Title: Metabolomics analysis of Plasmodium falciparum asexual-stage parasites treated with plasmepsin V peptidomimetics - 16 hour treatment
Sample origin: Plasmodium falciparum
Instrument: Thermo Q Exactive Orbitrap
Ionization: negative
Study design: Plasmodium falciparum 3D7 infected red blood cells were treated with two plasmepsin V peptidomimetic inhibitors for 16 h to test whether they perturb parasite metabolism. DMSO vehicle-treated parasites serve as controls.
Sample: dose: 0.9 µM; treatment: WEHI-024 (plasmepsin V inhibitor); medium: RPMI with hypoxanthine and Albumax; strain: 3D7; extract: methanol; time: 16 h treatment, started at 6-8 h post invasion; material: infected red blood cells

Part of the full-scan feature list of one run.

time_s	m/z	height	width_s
225	762.517	9.3e5	27
225	255.088	4.6e5	13
225	165.041	3.8e5	16
226	283.264	6.0e7	17
226	298.156	9.5e5	11
226	329.249	7.0e5	19
227	269.249	2.3e6	16
227	740.327	4.1e5	13
228	281.249	1.5e7	17
228	279.233	3.3e6	15
228	748.529	1.5e6	34
228	776.559	8.9e5	33
228	736.489	6.1e5	21
229	248.080	4.3e6	15
229	764.522	2.1e6	22
229	750.548	1.9e6	34
229	277.217	9.9e5	15
229	742.541	9.5e5	32
229	305.249	6.4e5	15
229	249.079	5.1e5	9
229	537.508	4.8e5	18
229	255.233	5.8e7	15
229	253.217	1.2e6	16
229	241.217	1.1e6	15
229	644.600	9.7e5	19
229	303.233	9.1e5	15
229	722.516	8.2e5	32
229	301.217	4.5e5	15
230	646.615	2.1e6	25
230	868.573	5.1e5	32
231	766.540	1.6e6	31
231	536.504	1.2e6	19
231	847.595	6.4e5	25
231	870.590	6.3e5	26
231	792.547	5.9e5	39
231	845.577	5.5e5	29
231	741.529	5.5e5	29
231	270.252	4.8e5	17
231	778.580	4.8e5	28
231	297.244	3.7e5	17
